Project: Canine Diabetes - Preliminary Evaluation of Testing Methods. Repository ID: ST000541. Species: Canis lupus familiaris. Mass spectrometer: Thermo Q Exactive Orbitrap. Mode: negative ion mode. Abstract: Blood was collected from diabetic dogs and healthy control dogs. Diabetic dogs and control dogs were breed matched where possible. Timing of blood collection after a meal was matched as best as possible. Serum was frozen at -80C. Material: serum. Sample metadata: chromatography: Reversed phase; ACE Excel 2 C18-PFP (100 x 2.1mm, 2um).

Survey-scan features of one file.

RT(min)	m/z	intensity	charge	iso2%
17.02	155.0238	2.7e5	-	-
17.02	209.0581	2.3e5	-	-
17.02	175.0623	2.1e5	-	-
17.02	171.0436	2.1e5	-	-
17.02	123.0438	2.1e5	-	-
17.02	146.0598	2.0e5	-	-
17.02	195.0425	1.9e5	-	-
17.02	200.0578	1.8e5	-	-
17.02	162.0553	1.8e5	-	-
17.02	184.0511	1.7e5	-	-
17.02	84.0217	1.7e5	-	-
17.02	136.0151	1.6e5	-	-
17.02	163.0261	1.4e5	-	-
17.02	179.0572	1.3e5	-	-
17.02	98.0118	1.1e5	-	-
17.02	210.0661	1.1e5	-	-
17.02	190.0734	1.1e5	-	-
17.02	189.0418	1.1e5	-	-
17.02	225.0895	1.0e5	-	-
17.02	238.0845	9.3e4	-	-
17.02	81.0453	8.7e4	-	-
17.02	175.0262	8.2e4	-	-
17.02	210.0537	7.5e4	-	-
17.02	201.0896	7.1e4	-	-
17.02	186.0665	7.0e4	-	-
17.02	163.0389	6.9e4	-	-
17.03	196.0506	1.0e5	-	-
17.03	187.0625	9.7e4	-	-
17.03	236.0689	7.3e4	-	-
17.03	183.0552	3.2e5	-	-
17.03	77.0139	1.1e5	-	-
17.03	198.0421	1.1e5	-	-
17.03	195.0555	1.1e5	-	-
17.03	210.0781	7.9e4	-	-
17.03	182.0472	6.1e5	-	-
17.03	146.0360	6.1e5	-	-
17.03	168.0316	5.6e5	-	-
17.03	104.0126	4.0e5	-	-
17.03	123.0200	3.6e5	-	-
17.03	156.0446	3.4e5	-	-
17.03	196.0628	3.1e5	-	-
17.03	171.0674	2.9e5	-	-
17.03	93.0199	2.8e5	-	-
17.03	125.0356	2.5e5	-	-
17.03	93.0328	2.5e5	-	-
17.03	135.0201	1.6e5	-	-
17.03	160.0522	1.6e5	-	-
17.03	159.0432	1.4e5	-	-
17.03	162.0311	1.0e5	-	-
17.03	167.0246	9.8e4	-	-
17.03	182.0356	9.8e4	-	-
17.03	181.0274	9.0e4	-	-
17.03	148.0153	8.3e4	-	-
17.04	144.0564	5.0e5	-	-
17.04	79.0170	3.8e5	-	-
17.04	121.0406	2.8e5	-	-
17.04	171.0313	2.5e5	-	-
17.04	185.0469	1.6e5	-	-
17.04	164.0465	1.5e5	-	-
17.04	192.0316	1.5e5	-	-
17.04	207.0425	1.2e5	-	-
17.04	96.0088	1.2e5	-	-
17.04	169.0157	1.0e5	-	-
17.04	181.0401	9.2e4	-	-
17.04	220.0628	8.0e4	-	-
17.04	194.0351	7.4e4	-	-
17.04	98.0244	7.1e4	-	-
17.04	158.0364	4.1e5	-	-
17.04	208.0628	1.4e5	-	-
17.04	206.0471	1.4e5	-	-
17.04	183.0313	1.4e5	-	-
17.04	183.0673	1.3e5	-	-
17.04	193.0396	1.0e5	-	-
17.04	197.0470	9.6e4	-	-
17.04	168.0208	9.6e4	-	-
17.04	169.0519	5.7e5	-	-
17.04	142.0285	5.6e5	-	-
17.04	168.0442	4.5e5	-	-
17.04	154.0410	4.4e5	-	-
17.04	181.0519	3.6e5	-	-
17.04	166.0159	3.4e5	-	-
17.04	109.0042	3.2e5	-	-
17.04	180.0316	2.9e5	-	-
17.04	194.0471	2.4e5	-	-
17.04	156.0566	2.3e5	-	-
17.04	140.0132	2.1e5	-	-
17.04	84.0086	1.9e5	-	-
17.04	166.0408	1.9e5	-	-
17.04	152.9392	1.8e5	-	-
17.04	137.0356	1.5e5	-	-
17.04	153.0207	1.4e5	-	-
17.04	168.0559	1.2e5	-	-
17.04	169.0280	1.2e5	-	-
17.04	112.0068	1.2e5	-	-
17.04	193.0518	1.1e5	-	-
17.04	152.0128	1.1e5	-	-
17.04	221.0581	8.9e4	-	-
17.04	180.0445	8.8e4	-	-
17.04	182.0600	8.8e4	-	-
17.04	195.0674	8.1e4	-	-
17.04	179.0241	7.5e4	-	-
17.05	165.0205	4.6e5	-	-
17.05	121.0044	3.9e5	-	-
17.05	102.0221	3.0e5	-	-
17.05	179.0363	2.3e5	-	-
17.05	153.0334	2.0e5	-	-
17.05	126.0099	1.9e5	-	-
17.05	152.0254	1.5e5	-	-
17.05	164.0255	1.3e5	-	-
17.05	191.0363	1.2e5	-	-
17.05	178.0285	1.0e5	-	-
17.05	127.0302	8.8e4	-	-
17.05	166.0283	8.5e4	-	-
17.05	108.9494	9.9e4	-	-
17.06	78.0218	2.4e5	-	-
17.06	104.0377	1.5e5	-	-
17.06	139.0302	1.2e5	-	-
17.06	79.0296	5.6e5	1	-
17.06	88.0063	4.0e5	-	-
17.06	138.0098	2.3e5	-	-
17.06	126.0225	1.4e5	-	-
17.06	147.0199	1.2e5	-	-
17.06	137.0146	7.5e4	-	-
17.08	85.0038	4.5e5	-	-
17.10	87.0195	1.2e5	-	-
17.10	83.0008	7.6e4	-	-
17.10	112.0152	7.1e4	-	-
17.11	103.0174	3.5e5	-	-
17.12	103.0175	2.4e5	-	-
17.15	80.9744	3.8e5	1	44
17.15	80.9163	9.9e4	-	-
17.15	78.9183	8.7e4	-	-
17.15	126.9051	7.0e4	-	-
17.30	83.9961	1.2e5	1	-
17.30	80.9744	1.1e5	-	-
